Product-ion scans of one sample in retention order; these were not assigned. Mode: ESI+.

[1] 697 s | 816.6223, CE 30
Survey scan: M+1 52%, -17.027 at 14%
mass  Int. %
184.0732  100.0
758.5665  7.7

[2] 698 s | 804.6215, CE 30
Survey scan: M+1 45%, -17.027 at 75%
mass  Int. %
184.0732  100.0
517.3534  5.1
118.9858  5.1
271.8314  4.7
116.1322  4.7

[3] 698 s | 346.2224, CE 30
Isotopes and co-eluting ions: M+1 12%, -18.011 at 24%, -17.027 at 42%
mass  Int. %
302.8597  100.0
55.9069  92.9
53.6068  87.0

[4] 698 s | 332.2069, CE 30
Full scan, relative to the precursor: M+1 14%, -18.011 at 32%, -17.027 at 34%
mass  Int. %
169.0869  100.0
144.9599  81.9
53.6463  78.3

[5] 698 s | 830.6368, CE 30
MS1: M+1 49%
mass  Int. %
184.0734  100.0
647.4989  33.7
146.9818  26.1
771.4926  8.6
625.5172  5.2
772.5886  4.7
395.1286  4.2

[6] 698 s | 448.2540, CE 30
mass  Int. %
88.1118  100.0
156.0527  69.3
160.5983  63.0
58.4348  59.4
95.4152  59.3
219.5503  56.7
104.8380  55.1

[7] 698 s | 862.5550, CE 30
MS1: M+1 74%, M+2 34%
mass  Int. %
780.5510  100.0
184.0734  95.1
146.9821  93.6
721.4846  76.5
597.4886  57.8
575.5074  29.6

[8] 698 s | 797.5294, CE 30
mass  Int. %
184.0733  100.0
185.0765  10.4
86.0963  3.7

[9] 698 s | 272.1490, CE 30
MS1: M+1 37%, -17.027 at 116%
mass  Int. %
111.0443  100.0
167.1062  85.4
127.9055  64.2

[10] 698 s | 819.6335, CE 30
mass  Int. %
184.0732  100.0
146.9816  62.5
636.5043  58.8
760.4952  22.6
86.0965  19.3
635.4981  15.4
614.5276  12.0
185.0757  5.9
196.8699  5.9
363.6543  5.9

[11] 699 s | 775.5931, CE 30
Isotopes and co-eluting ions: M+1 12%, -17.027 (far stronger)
mass  Int. %
184.0731  100.0
185.0766  33.9
186.0773  21.4
86.0964  4.5

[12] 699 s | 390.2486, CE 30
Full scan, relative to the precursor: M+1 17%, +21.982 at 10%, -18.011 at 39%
mass  Int. %
149.0231  100.0
88.1122  18.0
57.0699  12.7
96.0558  11.5

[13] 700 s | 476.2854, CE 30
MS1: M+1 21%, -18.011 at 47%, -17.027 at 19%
mass  Int. %
93.2672  100.0
66.3594  92.2
93.0444  90.0
55.2166  89.1
446.9395  83.3
82.6821  79.4

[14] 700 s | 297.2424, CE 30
mass  Int. %
74.9593  100.0
109.1009  99.7
62.0180  88.4
147.9774  86.1

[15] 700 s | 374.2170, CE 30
mass  Int. %
88.1116  100.0
165.5549  58.4
83.1882  58.2
182.0856  56.2
83.0325  52.5
94.3046  51.5
77.2441  50.7

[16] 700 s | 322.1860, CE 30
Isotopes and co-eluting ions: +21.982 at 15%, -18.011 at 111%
mass  Int. %
80.7753  100.0
57.5720  98.2
177.3846  95.4
133.9882  93.2
58.0149  91.7
86.5212  88.9
203.5490  87.7
74.8655  86.2

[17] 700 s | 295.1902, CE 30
mass  Int. %
133.9664  100.0
72.0376  96.5
57.0702  91.6
260.2511  85.2
52.0766  84.8

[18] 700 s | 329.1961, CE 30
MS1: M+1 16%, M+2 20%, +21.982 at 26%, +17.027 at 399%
mass  Int. %
132.1746  100.0
109.1612  93.0
150.2540  92.8
103.9353  91.9
76.2090  89.7
135.4578  89.4

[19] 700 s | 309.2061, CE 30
mass  Int. %
53.3383  100.0
86.1292  85.8
60.2815  84.3
88.9596  83.9
66.4589  77.8

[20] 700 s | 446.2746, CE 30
mass  Int. %
88.1118  100.0
92.9369  78.3
53.6788  75.7
124.7041  75.0
105.5748  70.3
74.3940  69.1
252.4672  68.1
59.2792  67.5
89.1169  65.7

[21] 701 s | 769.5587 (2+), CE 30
mass  Int. %
184.0732  100.0
601.5188  32.2
586.4901  11.7
769.5568  8.5
170.0570  6.7
710.4829  6.3
780.5515  5.2
184.0525  5.0
721.4665  4.2
564.4967  4.1
628.5314  4.0
179.8090  3.3

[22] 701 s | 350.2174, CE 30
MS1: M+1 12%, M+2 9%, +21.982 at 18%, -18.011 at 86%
mass  Int. %
112.8659  100.0
222.7794  88.1
76.7375  88.0
85.6972  76.4

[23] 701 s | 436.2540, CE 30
mass  Int. %
149.0236  100.0
99.0443  29.6
138.9050  26.3
167.0342  25.4
51.0035  23.5
417.2859  22.5

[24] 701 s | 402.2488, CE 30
mass  Int. %
102.1277  100.0
88.1122  63.7
186.9623  50.1
128.8355  43.5
87.0236  41.7

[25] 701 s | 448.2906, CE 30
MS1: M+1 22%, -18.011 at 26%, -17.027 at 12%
mass  Int. %
88.1122  100.0
101.1695  32.5
128.3812  31.3
246.2241  30.8
110.9552  29.8

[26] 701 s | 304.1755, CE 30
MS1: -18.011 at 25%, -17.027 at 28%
mass  Int. %
56.9097  100.0
282.7596  97.6
216.2341  86.3
276.1822  85.3

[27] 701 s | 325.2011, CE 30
mass  Int. %
89.5134  100.0
240.7646  97.6
75.2581  95.6
100.7421  95.4
94.6239  94.7

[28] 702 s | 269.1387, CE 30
mass  Int. %
167.0624  100.0
207.8050  94.5
132.4139  92.8
74.1500  87.9
79.5573  80.5
74.3911  77.8

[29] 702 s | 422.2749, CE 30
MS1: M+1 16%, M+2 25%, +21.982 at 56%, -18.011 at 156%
mass  Int. %
160.8331  100.0
107.7233  97.3
138.0460  96.8
78.1742  95.8
273.5017  91.1
135.5267  89.9

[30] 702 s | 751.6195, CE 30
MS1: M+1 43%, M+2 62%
mass  Int. %
184.0733  100.0
368.3517  20.7
369.3548  20.1
611.5088  9.0
184.1703  8.0
652.5351  6.6
302.1974  5.1
612.5026  3.9
327.2884  3.6
202.1083  3.4
395.3767  3.3
123.1176  3.1

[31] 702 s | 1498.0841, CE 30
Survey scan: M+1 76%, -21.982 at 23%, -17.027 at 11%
mass  Int. %
184.0730  100.0
315.3901  9.0
200.8789  8.1
758.5775  7.4
717.0498  7.2
308.0757  6.9

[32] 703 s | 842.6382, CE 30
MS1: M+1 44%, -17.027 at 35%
mass  Int. %
184.0733  100.0
784.5857  7.6
146.9821  7.1
806.6843  5.5
578.9913  5.5
303.0362  5.4

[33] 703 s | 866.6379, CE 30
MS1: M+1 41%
mass  Int. %
184.0733  100.0
486.4393  13.0
131.0117  12.4
635.1506  12.2
791.4433  12.1
303.3082  11.2

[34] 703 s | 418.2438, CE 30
mass  Int. %
88.1118  100.0
146.1144  74.2
378.9002  68.3
367.1986  66.6
111.1264  66.1

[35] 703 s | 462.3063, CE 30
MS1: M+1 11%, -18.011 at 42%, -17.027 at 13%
mass  Int. %
88.1119  100.0
70.1095  93.3
68.1299  89.5

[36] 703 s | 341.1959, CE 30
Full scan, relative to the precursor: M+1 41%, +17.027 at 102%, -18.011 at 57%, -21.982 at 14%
mass  Int. %
233.0525  100.0
228.3141  89.2
273.6823  76.0
82.9536  69.0

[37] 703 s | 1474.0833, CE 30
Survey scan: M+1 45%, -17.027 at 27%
mass  Int. %
184.0733  100.0
665.6412  13.0
182.2317  11.9

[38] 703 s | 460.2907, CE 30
mass  Int. %
159.0661  100.0
88.1117  82.3
422.8409  79.9
119.0857  77.4
383.3168  75.1
191.0249  62.3
423.0112  62.0
446.7908  55.5

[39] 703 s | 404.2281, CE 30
mass  Int. %
88.1119  100.0
99.0440  66.9
147.3441  48.8
50.2898  47.1
60.2602  45.6
93.7301  45.5
76.5295  44.7
166.4998  42.5

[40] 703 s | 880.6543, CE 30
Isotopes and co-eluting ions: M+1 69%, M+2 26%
mass  Int. %
184.0728  100.0
119.3744  17.0
431.6122  14.7
726.0823  14.0
136.5897  13.5
129.6125  13.5
108.7750  12.8
138.3500  12.4

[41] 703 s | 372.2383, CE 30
mass  Int. %
88.1120  100.0
61.0025  55.5
173.9048  52.9
126.1202  48.4

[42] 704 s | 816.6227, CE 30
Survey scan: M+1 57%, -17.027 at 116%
mass  Int. %
184.0731  100.0
758.5712  6.6
184.8500  4.7
595.0175  4.3
358.7706  3.9
100.9445  3.8
399.9695  3.7
486.6915  3.6
98.8771  3.3

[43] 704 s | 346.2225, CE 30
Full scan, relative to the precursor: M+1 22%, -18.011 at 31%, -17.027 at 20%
mass  Int. %
176.0482  100.0
207.2311  97.2
148.1084  96.2
67.9247  89.8

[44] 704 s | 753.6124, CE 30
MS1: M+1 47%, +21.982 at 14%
mass  Int. %
184.0733  100.0

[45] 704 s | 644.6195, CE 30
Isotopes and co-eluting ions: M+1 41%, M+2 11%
mass  Int. %
133.0858  100.0
89.0593  92.4
126.9628  58.9
112.9057  57.2
70.0256  52.6

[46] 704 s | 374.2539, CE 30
mass  Int. %
88.1119  100.0
74.0965  95.5
124.9866  83.5
194.9984  78.2
71.0629  77.7

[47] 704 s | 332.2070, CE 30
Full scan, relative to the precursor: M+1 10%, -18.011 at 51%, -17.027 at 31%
mass  Int. %
68.6897  100.0
88.1116  94.7
308.7965  79.3
85.8008  77.1
81.0096  73.9

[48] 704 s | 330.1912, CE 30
mass  Int. %
78.2850  100.0
123.1257  82.4
77.3753  81.8
114.5166  76.2
67.1306  74.3
64.4269  72.1
258.9407  71.2
81.1428  70.4
212.0188  69.1

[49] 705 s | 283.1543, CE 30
mass  Int. %
177.6451  100.0
272.6500  95.9
165.9437  89.4
174.1596  85.7
118.9486  85.0
86.4595  81.6
151.6952  80.2
92.8292  73.8

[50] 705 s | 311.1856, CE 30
mass  Int. %
129.9688  100.0
51.8976  97.9
241.0533  88.2
94.0689  81.6
100.0080  77.1

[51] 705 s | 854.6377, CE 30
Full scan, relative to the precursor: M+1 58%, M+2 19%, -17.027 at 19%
mass  Int. %
184.0731  100.0
796.5928  4.8

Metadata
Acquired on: Thermo Orbitrap ID-X Tribrid
Study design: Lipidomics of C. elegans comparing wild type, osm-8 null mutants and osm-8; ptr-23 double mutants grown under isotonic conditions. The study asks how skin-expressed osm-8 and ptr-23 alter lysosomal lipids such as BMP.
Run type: pooled QC
Method: positive mode lipidomics, C18
Sample: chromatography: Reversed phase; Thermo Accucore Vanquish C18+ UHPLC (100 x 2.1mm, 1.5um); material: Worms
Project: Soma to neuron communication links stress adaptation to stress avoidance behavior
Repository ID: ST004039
